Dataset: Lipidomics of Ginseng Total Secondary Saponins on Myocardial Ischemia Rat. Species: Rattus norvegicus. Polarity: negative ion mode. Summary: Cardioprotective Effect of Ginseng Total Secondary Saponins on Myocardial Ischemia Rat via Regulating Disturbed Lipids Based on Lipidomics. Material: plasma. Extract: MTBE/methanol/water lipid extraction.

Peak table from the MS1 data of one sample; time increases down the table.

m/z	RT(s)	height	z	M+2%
874.595	805	4.5e3	-	-
849.666	805	3.0e3	-	-
876.688	805	2.4e3	-	-
871.553	805	2.0e3	-	-
876.614	806	2.1e3	-	-
435.846	808	3.6e3	-	-
845.934	808	2.2e3	-	-
846.804	808	1.9e3	-	-
845.414	808	1.7e3	-	-
890.640	808	1.7e3	-	-
456.832	809	5.0e3	-	-
791.491	809	5.0e3	1	-
674.587	809	4.0e3	-	-
845.898	809	2.3e3	1	-
846.813	809	2.2e3	-	-
846.795	809	2.1e3	-	-
845.976	809	1.5e3	1	-
845.166	809	1.3e3	3	-
846.500	809	1.3e3	3	-
846.892	809	1.2e3	-	-
845.276	809	1.0e3	-	-
893.606	810	4.5e3	1	53
971.623	810	4.3e3	-	-
888.683	810	4.0e3	1	-
889.702	810	3.9e3	-	-
904.574	810	3.7e3	1	-
997.625	810	3.3e3	-	-
846.788	810	2.9e3	-	-
898.695	810	2.5e3	-	-
792.533	810	1.9e3	-	-
845.905	810	1.9e3	1	-
846.091	810	1.4e3	2	-
845.346	810	1.1e3	-	-
846.240	810	1.1e3	3	-
844.603	810	9.5e2	-	-
920.627	811	5.2e3	1	-
700.602	811	3.6e3	-	-
701.605	811	3.0e3	-	-
952.675	811	2.7e3	-	-
760.515	811	1.7e3	-	-
913.718	811	1.5e3	-	-
713.512	811	1.1e3	-	-
828.695	812	5.5e3	-	-
942.687	812	4.5e3	-	-
832.621	812	3.8e3	1	-
747.566	812	3.6e3	-	-
870.548	812	2.5e3	-	-
871.579	812	1.7e3	-	-
832.645	813	6.3e3	1	49
796.669	813	5.1e3	-	-
910.661	813	4.5e3	-	-
863.654	813	3.0e3	-	-
852.578	813	2.1e3	-	-
828.581	813	1.4e3	-	-
778.562	814	1.6e3	-	-
847.585	814	1.1e3	-	-
829.559	816	6.5e3	-	-
758.608	816	6.4e3	-	-
862.652	816	3.9e3	-	-
826.678	816	3.7e3	-	-
956.659	816	2.0e3	-	-
940.701	817	6.2e3	-	-
945.674	817	5.8e3	-	-
953.694	817	5.3e3	-	-
782.608	817	2.3e3	-	-
920.650	818	3.6e3	-	-
859.909	818	3.5e3	1	-
1011.641	818	3.3e3	-	-
678.501	818	3.0e3	-	-
859.293	818	2.6e3	1	-
859.262	818	2.1e3	-	-
859.156	818	2.0e3	3	-
861.021	818	1.9e3	-	-
860.221	818	1.7e3	3	-
861.078	818	1.6e3	-	-
860.804	819	5.2e3	-	-
463.839	819	4.5e3	-	-
903.718	819	4.3e3	-	-
859.987	819	3.6e3	2	-
610.419	819	3.5e3	-	-
859.893	819	3.4e3	1	-
859.965	819	3.4e3	1	-
933.623	819	3.4e3	-	-
875.678	819	3.1e3	-	-
859.280	819	2.8e3	-	-
860.050	819	2.5e3	2	-
859.356	819	2.4e3	1	-
860.059	819	2.4e3	2	-
861.040	819	2.2e3	2	-
860.077	819	2.0e3	3	-
859.100	819	2.0e3	3	-
860.230	819	1.9e3	3	-
859.067	819	1.7e3	3	-
861.092	819	1.7e3	-	-
859.183	819	1.4e3	-	-
860.769	820	6.7e3	-	-
688.602	820	5.6e3	-	-
860.786	820	5.4e3	-	-
860.822	820	5.1e3	-	-
762.515	820	5.1e3	1	-
